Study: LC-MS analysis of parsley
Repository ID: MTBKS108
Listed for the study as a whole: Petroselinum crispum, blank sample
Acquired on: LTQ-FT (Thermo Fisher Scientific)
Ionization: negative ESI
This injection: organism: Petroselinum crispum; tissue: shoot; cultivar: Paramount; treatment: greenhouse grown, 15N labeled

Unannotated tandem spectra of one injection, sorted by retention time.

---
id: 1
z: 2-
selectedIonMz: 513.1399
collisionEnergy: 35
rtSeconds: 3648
mz: [349.1874, 291.0929, 163.1212, 367.1003, 469.1411, 881.2364, 491.1772, 187.0112, 211.1818, 659.2397, 329.1143, 771.1818, 863.1284, 325.1570, 440.1675, 338.1667, 265.3310, 292.0886]
int: [1000, 809, 520, 417, 402, 284, 281, 165, 137, 114, 102, 95, 87, 65, 64, 52, 38, 37]

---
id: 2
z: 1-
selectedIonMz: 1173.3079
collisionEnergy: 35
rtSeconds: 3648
mz: [1130.1229, 762.1013, 1088.1321, 659.9578, 469.1010, 470.1366, 1156.4688, 760.9736, 704.2219]
int: [1000, 58, 43, 40, 38, 36, 35, 28, 25]

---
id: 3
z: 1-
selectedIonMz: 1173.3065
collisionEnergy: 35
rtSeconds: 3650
mz: [1130.2671, 1129.5833, 718.2190, 762.0865, 965.7781, 470.2905, 1156.0925, 469.2209, 1088.2882, 761.1028, 727.3935]
int: [1000, 281, 151, 114, 92, 81, 72, 66, 41, 38, 20]

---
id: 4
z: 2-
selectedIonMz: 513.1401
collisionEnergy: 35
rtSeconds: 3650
mz: [349.2416, 291.1118, 163.1200, 367.1201, 469.2332, 491.2075, 881.0845, 658.9904, 863.2838, 211.1872, 771.0081, 187.0981, 325.2236, 440.2880, 495.1479, 368.0763, 338.2488, 467.0070]
int: [1000, 750, 513, 425, 376, 234, 214, 155, 154, 139, 87, 81, 72, 68, 54, 52, 50, 46]

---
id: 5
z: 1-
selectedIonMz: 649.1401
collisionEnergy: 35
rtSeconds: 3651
mz: [616.1940, 605.2709, 617.2205, 604.5836, 572.0247, 615.2181, 631.2357, 572.6449, 588.6077, 523.2563, 630.1463, 524.2554, 587.8831, 602.4047]
int: [1000, 715, 268, 120, 118, 77, 66, 36, 33, 32, 27, 26, 24, 22]

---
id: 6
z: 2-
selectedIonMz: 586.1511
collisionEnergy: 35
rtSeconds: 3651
mz: [564.1611, 542.4280, 541.3599, 255.0940, 513.2581, 514.3772]
int: [1000, 49, 37, 32, 27, 21]

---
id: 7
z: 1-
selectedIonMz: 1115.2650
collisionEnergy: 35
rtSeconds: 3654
mz: [1027.1118, 1071.0726, 1096.6934, 367.0378, 1029.0378]
int: [1000, 342, 27, 24, 23]

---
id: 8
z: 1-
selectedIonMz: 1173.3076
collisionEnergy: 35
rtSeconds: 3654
mz: [1129.2026, 717.3320, 761.0901, 1128.5828, 469.0834, 1087.2449, 964.9396, 1043.1724, 985.0980, 703.2140]
int: [1000, 174, 132, 111, 101, 48, 33, 24, 21, 20]

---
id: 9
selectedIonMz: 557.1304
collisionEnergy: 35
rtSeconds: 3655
mz: [513.1298, 535.0756, 349.2326]
int: [1000, 133, 22]

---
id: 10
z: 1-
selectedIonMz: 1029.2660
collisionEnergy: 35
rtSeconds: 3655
mz: [986.1323, 985.3467, 822.1239]
int: [1000, 211, 32]

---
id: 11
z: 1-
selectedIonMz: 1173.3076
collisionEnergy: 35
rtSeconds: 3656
mz: [1130.0054, 762.0858, 717.9912, 470.2443, 468.9991, 1112.0317, 660.3873]
int: [1000, 115, 97, 45, 35, 25, 24]

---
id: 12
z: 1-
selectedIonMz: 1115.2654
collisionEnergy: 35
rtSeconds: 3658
mz: [1027.1426, 1070.9463, 1070.3206, 367.1492, 1029.1307]
int: [1000, 279, 41, 26, 25]

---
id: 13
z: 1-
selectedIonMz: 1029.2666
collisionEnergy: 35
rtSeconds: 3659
mz: [985.0842, 821.1447]
int: [1000, 29]

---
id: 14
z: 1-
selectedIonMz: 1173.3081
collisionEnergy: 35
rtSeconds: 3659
mz: [1129.1543, 1128.5503, 761.0717, 717.1426, 469.2305, 1087.3359, 897.7109, 1031.2544, 702.7695]
int: [1000, 214, 185, 181, 177, 40, 30, 24, 21]

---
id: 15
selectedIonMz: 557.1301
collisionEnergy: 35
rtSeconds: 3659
mz: [513.1277, 534.9715, 471.1018]
int: [1000, 147, 24]

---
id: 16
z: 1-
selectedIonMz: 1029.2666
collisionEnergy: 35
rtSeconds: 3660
mz: [986.1307, 985.3713, 941.1824]
int: [1000, 468, 22]

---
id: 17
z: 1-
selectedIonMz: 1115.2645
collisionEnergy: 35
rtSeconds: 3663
mz: [1027.1343, 1071.0588, 1026.4791, 1070.3135, 367.0345, 863.1956, 985.0922, 1029.0002, 1096.6409, 1009.0237]
int: [1000, 387, 63, 43, 43, 42, 40, 39, 23, 21]

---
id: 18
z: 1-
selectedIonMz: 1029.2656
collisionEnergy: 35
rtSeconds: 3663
mz: [985.2971, 984.5996, 821.0671, 659.1175]
int: [1000, 88, 60, 22]

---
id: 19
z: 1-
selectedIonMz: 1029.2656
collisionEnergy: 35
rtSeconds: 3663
mz: [986.2289, 985.4274, 822.1790, 1011.3752, 941.5372, 618.2500, 325.1487]
int: [1000, 658, 72, 46, 39, 32, 28]

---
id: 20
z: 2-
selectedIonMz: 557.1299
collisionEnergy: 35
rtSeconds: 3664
mz: [513.1145, 535.0954, 349.2595, 471.1248]
int: [1000, 133, 28, 25]

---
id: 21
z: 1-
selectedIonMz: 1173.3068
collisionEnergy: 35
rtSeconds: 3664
mz: [1129.0724, 469.2142, 761.2043, 703.0862, 1129.7286, 717.3571, 1154.9514, 1128.4705, 727.3177, 659.2003, 1086.9149, 1111.1553, 1084.6293, 965.0087, 615.1905, 912.9210, 1030.6738, 905.5391]
int: [1000, 228, 135, 120, 95, 87, 53, 42, 33, 32, 29, 26, 24, 24, 22, 21, 21, 20]

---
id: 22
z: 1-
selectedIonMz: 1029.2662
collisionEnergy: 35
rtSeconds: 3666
mz: [985.1813, 821.2905, 658.9943]
int: [1000, 40, 28]

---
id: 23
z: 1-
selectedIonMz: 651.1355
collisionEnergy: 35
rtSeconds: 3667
mz: [299.1314, 298.0838, 284.0738, 283.1864, 285.1581, 255.0829, 297.0291, 489.2230, 271.1158, 633.2284, 606.1806, 327.1612, 341.0066, 607.2413, 429.2324, 227.1182, 623.0566, 443.1680]
int: [1000, 597, 383, 300, 271, 195, 111, 103, 102, 89, 88, 82, 76, 61, 60, 58, 46, 36]

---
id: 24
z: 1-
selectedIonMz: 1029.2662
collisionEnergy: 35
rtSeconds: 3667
mz: [987.1344, 986.4553, 1012.5154, 841.1548, 841.7885, 985.3373, 932.3608, 823.0623, 358.1477, 618.9777, 944.7821, 969.3154, 607.1396, 983.5264, 943.3987, 914.2225, 998.4966, 923.5507]
int: [1000, 167, 77, 52, 46, 46, 46, 42, 35, 33, 32, 32, 27, 26, 25, 23, 23, 22]

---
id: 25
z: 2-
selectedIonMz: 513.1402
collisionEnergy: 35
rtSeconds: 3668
mz: [349.1141, 469.1240, 163.0313, 291.1906, 367.2068, 211.1343, 491.2780, 771.0407, 863.1067, 467.1111, 881.2747, 659.2397, 381.0796, 882.3398, 145.1060, 409.1840, 678.1872, 864.2971]
int: [1000, 557, 541, 300, 235, 160, 150, 113, 93, 79, 75, 67, 55, 49, 47, 39, 39, 38]

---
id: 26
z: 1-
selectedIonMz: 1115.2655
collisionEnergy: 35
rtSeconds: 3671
mz: [1028.1598, 1072.1260, 1027.2722, 1071.1976, 659.9971]
int: [1000, 379, 356, 169, 22]

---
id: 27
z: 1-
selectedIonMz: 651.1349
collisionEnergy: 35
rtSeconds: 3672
mz: [299.0422, 298.0500, 284.0989, 283.0843, 285.1373, 255.0157, 271.1423, 633.2366, 297.1620, 429.1350, 489.2057, 327.1613, 607.2469, 341.2038, 606.1662, 227.0758, 256.1164, 443.0884]
int: [1000, 563, 371, 296, 244, 211, 120, 118, 109, 90, 85, 83, 79, 75, 66, 47, 46, 44]

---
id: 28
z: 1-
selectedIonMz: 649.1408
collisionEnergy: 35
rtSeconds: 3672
mz: [605.1750, 589.4650, 631.3830, 626.7648, 617.2576, 616.2531, 587.2510, 577.2079, 573.3380]
int: [1000, 50, 39, 33, 31, 30, 27, 26, 26]

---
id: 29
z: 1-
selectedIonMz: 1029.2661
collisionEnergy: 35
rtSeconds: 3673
mz: [987.2332, 986.4189, 325.8256, 618.3844, 292.1685, 821.3674, 660.3508, 955.6895, 681.1657, 703.9279, 617.2040, 959.6946, 985.2217, 983.1218, 702.8077, 943.2906, 782.1428, 942.4113]
int: [1000, 228, 101, 89, 65, 50, 49, 48, 42, 40, 39, 39, 38, 30, 27, 25, 25, 25]

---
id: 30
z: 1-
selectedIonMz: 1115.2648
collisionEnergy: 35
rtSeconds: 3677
mz: [1028.2336, 1071.9746, 1027.1565, 1070.7885, 985.8833, 1029.8030, 1097.2726, 659.8640, 822.4703, 702.9624, 759.3694, 960.4768, 839.7281, 368.3928, 1032.6697]
int: [1000, 440, 281, 186, 72, 59, 42, 35, 34, 31, 31, 24, 23, 22, 21]

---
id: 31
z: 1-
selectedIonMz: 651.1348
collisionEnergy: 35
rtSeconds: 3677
mz: [299.1471, 298.0242, 284.0384, 283.1173, 285.0728, 255.1050, 633.1694, 607.1767, 271.0647, 327.1646, 429.1129, 489.1445, 297.0638, 606.1517, 341.1748, 227.0968, 589.1965, 632.1669]
int: [1000, 609, 448, 252, 251, 183, 167, 122, 113, 92, 90, 83, 79, 73, 58, 51, 49, 43]

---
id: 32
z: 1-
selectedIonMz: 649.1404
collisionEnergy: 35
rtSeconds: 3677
mz: [605.2874, 604.5734, 631.1857, 630.3807, 616.2256, 587.2466, 617.2700, 544.4750, 589.1766, 577.1611, 573.1420]
int: [1000, 160, 76, 64, 43, 34, 34, 32, 31, 25, 21]

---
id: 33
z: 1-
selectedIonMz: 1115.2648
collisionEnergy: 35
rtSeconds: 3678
mz: [1029.2939, 1028.6807, 1072.5314, 1098.3419, 469.3848, 986.8386, 865.4368, 1015.0317, 704.1639, 1087.2012, 606.1096, 1026.2174, 825.4672, 565.2318, 1055.6042, 661.1754, 702.6129, 766.5200]
int: [1000, 385, 282, 168, 117, 107, 100, 97, 95, 93, 84, 71, 65, 62, 43, 41, 39, 39]

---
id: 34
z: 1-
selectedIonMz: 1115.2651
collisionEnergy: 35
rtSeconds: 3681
mz: [1028.2056, 1071.9663, 1027.1729, 659.4570, 1029.4099, 703.2390, 1053.8668, 1070.8695, 1072.5684, 367.0742, 985.6543, 839.4475, 660.2791, 1052.6488, 368.1144, 1097.3832, 986.7053, 1015.7112]
int: [1000, 430, 268, 159, 140, 106, 102, 81, 78, 71, 64, 39, 38, 33, 33, 33, 32, 30]

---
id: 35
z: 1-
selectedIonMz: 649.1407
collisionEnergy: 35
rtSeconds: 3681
mz: [605.3401, 604.6640, 617.0674, 631.2565, 630.1669, 587.4664, 639.5966, 616.1775, 577.0180, 562.9911, 589.3583]
int: [1000, 122, 76, 73, 53, 40, 27, 24, 24, 23, 23]

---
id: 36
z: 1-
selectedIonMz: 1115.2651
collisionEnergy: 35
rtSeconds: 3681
mz: [1029.1976, 1072.8162, 660.2561, 1073.4968, 1096.6123, 911.4739, 1099.3250, 1031.1497, 969.8915, 367.1145, 941.4794, 883.8970, 934.3669, 1069.7297, 1009.7014, 939.8588, 1041.1965, 1086.4484]
int: [1000, 830, 302, 158, 145, 90, 76, 69, 58, 51, 49, 45, 43, 40, 38, 35, 35, 33]

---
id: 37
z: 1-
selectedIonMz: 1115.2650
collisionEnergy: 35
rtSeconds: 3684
mz: [1027.2866, 1070.9242, 1026.6338, 702.9840, 659.1212, 367.2518, 1029.0306, 984.9186, 863.0413, 1096.5203, 837.5730, 1009.0664, 1097.4666, 1071.7679, 677.2063]
int: [1000, 712, 221, 217, 170, 153, 62, 46, 43, 42, 41, 26, 26, 24, 22]

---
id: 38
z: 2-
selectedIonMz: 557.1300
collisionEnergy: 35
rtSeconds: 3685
mz: [513.0974, 535.0956]
int: [1000, 242]

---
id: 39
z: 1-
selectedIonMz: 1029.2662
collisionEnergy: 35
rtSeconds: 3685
mz: [986.1312, 985.4926, 660.1376, 617.0906, 881.0587, 367.1414, 820.7791, 618.0007, 659.0282, 942.5703, 1007.6904, 1011.5043, 940.3285, 822.4583, 291.1087, 325.0941]
int: [1000, 361, 85, 35, 34, 29, 29, 28, 26, 26, 25, 24, 24, 24, 23, 20]

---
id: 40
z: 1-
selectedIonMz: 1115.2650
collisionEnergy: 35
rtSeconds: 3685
mz: [1029.3350, 1072.7854, 1028.5382, 660.6639, 841.7296, 865.0939, 859.2106, 704.6464, 1089.6833, 840.6377, 1053.9979, 1019.5305, 659.5559, 1036.3690, 1070.8298, 1054.9749, 1027.1824, 411.0815]
int: [1000, 433, 379, 216, 213, 200, 189, 170, 140, 137, 106, 94, 91, 75, 74, 61, 59, 54]

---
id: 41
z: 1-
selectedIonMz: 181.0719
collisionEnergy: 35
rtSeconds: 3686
mz: [162.9975, 100.9567, 118.8795, 89.0010, 131.0392, 143.0412, 113.0194, 148.9552, 161.0746, 59.0466, 71.0081, 85.0816, 72.9294, 87.0144, 114.9295]
int: [1000, 392, 319, 263, 140, 113, 105, 91, 76, 61, 47, 36, 33, 30, 24]

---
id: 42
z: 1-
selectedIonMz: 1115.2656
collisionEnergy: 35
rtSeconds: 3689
mz: [1027.2786, 1070.9326, 659.1195, 702.9511, 1026.6736, 863.0729, 985.0823, 367.0656, 907.2432, 838.5117]
int: [1000, 793, 243, 236, 224, 55, 31, 30, 23, 23]

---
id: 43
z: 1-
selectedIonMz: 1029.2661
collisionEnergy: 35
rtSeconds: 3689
mz: [985.2716, 984.6440, 821.0607, 658.9840, 702.9291, 291.0323, 367.1771, 635.0790]
int: [1000, 91, 49, 48, 35, 32, 25, 21]

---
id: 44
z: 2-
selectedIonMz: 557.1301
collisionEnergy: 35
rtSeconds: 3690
mz: [513.1372, 535.0145]
int: [1000, 299]

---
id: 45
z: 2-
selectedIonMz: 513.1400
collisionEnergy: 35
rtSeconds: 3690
mz: [291.1235, 367.0253, 349.1135, 881.0663, 163.0576, 469.1761, 863.0891, 659.0092, 186.9975, 219.0867, 491.1678, 882.0716, 864.2336, 307.0339, 211.0678, 145.0634, 329.0895, 440.0041]
int: [1000, 893, 587, 382, 369, 248, 228, 205, 136, 106, 90, 89, 70, 68, 56, 49, 48, 47]

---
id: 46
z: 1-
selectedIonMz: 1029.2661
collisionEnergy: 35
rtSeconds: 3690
mz: [986.2429, 985.5459, 1007.9418, 659.4807, 660.2704, 617.1747, 822.0105, 877.5380, 1011.2026]
int: [1000, 348, 50, 34, 28, 27, 27, 22, 21]

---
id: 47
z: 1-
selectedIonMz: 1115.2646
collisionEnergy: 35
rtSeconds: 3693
mz: [1027.2820, 1071.0691, 1026.6814, 659.1765, 702.8979, 367.2153, 1070.4235, 863.1062, 867.1530, 985.1843, 837.7820, 513.1270, 986.3071, 767.2999, 970.8029, 1028.6001, 1097.3630]
int: [1000, 690, 227, 203, 168, 101, 78, 55, 37, 27, 26, 24, 24, 22, 21, 21, 20]

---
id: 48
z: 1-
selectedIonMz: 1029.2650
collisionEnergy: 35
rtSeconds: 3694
mz: [985.1835, 821.1669, 617.0831, 943.1772, 659.3350, 291.1986, 864.9810]
int: [1000, 68, 43, 31, 30, 24, 22]

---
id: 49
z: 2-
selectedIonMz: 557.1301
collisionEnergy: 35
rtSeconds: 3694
mz: [513.1906, 534.9981]
int: [1000, 233]

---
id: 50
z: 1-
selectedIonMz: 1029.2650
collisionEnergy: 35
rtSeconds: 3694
mz: [986.0940, 985.2727, 660.2004, 659.2091, 821.9728, 821.0162, 291.0540, 325.2765, 932.5774, 944.3370, 635.2892]
int: [1000, 358, 85, 36, 31, 25, 25, 24, 22, 21, 21]

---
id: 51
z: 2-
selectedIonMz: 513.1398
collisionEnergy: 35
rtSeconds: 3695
mz: [291.1962, 367.0950, 349.1971, 163.0683, 469.1891, 881.1483, 863.1915, 659.2281, 491.2278, 440.2835, 187.0139, 864.3115, 882.2778, 495.1624, 307.1478, 292.1593, 219.1998, 144.9801]
int: [1000, 652, 476, 464, 333, 316, 232, 179, 117, 99, 72, 71, 62, 60, 50, 50, 45, 42]

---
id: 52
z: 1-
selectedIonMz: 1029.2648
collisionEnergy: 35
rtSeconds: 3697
mz: [985.1027, 659.0981, 821.1863, 291.2034]
int: [1000, 73, 58, 28]

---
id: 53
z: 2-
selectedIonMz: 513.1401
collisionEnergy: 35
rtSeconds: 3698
mz: [291.2095, 367.1523, 349.1583, 881.0823, 162.9405, 469.1711, 863.1371, 659.0748, 187.0457, 292.2588, 440.3761, 145.0562, 219.0939, 864.2019, 882.1429, 491.1757, 329.2451, 431.0989]
int: [1000, 674, 667, 394, 391, 263, 234, 148, 138, 83, 76, 62, 55, 54, 54, 51, 45, 42]

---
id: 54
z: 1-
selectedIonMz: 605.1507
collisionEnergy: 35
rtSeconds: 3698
mz: [269.2010, 563.1711, 545.1747, 473.0848, 443.1584, 561.2777, 587.2278, 311.0889, 558.9706, 533.2960, 455.1575, 586.2913, 569.0478]
int: [1000, 750, 339, 313, 79, 57, 55, 32, 31, 29, 28, 27, 26]

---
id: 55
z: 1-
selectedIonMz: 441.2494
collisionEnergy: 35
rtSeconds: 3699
mz: [381.0795, 423.3787, 399.2404, 396.7126, 383.3857, 269.1200, 397.3402, 353.3176, 351.4250, 323.2307, 356.7340, 331.1284, 193.1642, 395.1835, 265.2183, 319.1696, 219.0387, 296.9952]
int: [1000, 371, 214, 142, 116, 113, 97, 90, 87, 75, 71, 65, 62, 60, 60, 55, 46, 45]

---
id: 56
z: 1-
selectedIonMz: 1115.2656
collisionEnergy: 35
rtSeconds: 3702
mz: [1071.9172, 1028.2202, 1026.9832, 1097.2695, 1054.0028, 659.0195, 1098.1942, 1029.9651, 826.0641, 660.1859, 985.0319, 864.3467, 939.3655, 986.1650, 703.0818, 978.4581, 704.0472, 847.5585]
int: [1000, 849, 209, 135, 117, 101, 100, 93, 89, 80, 76, 68, 63, 62, 60, 39, 33, 27]

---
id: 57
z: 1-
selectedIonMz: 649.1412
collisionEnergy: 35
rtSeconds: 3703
mz: [605.1281, 631.2094, 616.2347, 630.3325, 587.4442, 617.1404, 589.0745, 491.2441, 546.2513]
int: [1000, 356, 68, 56, 39, 36, 32, 28, 22]

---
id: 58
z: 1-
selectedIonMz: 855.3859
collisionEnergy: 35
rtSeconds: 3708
mz: [795.3994, 811.1431, 563.1700, 822.9294, 813.4317, 669.1599, 836.9438, 837.7737, 677.5836, 835.6995, 498.8771, 693.2126, 596.2210, 782.0219, 823.5922, 604.3976, 619.5639, 674.9874]
int: [1000, 827, 475, 444, 440, 295, 260, 204, 188, 182, 170, 166, 159, 143, 133, 126, 126, 120]

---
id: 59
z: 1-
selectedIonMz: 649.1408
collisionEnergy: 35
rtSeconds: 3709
mz: [605.1851, 631.1428, 630.4682, 616.1462, 613.2051, 617.2820, 502.2939, 503.1057, 587.2551, 579.1428]
int: [1000, 143, 57, 49, 38, 30, 30, 28, 28, 24]

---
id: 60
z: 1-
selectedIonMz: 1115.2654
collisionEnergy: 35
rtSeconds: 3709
mz: [1028.0609, 1072.2032, 1071.5924, 1027.3485, 660.1484, 658.8268, 704.2997, 368.2912, 839.6384, 513.1393, 778.2759, 558.0499, 875.8171, 985.7714, 913.2375, 622.1461, 1055.3799, 1028.9631]
int: [1000, 369, 336, 178, 93, 91, 59, 57, 44, 34, 33, 30, 28, 28, 27, 26, 26, 25]
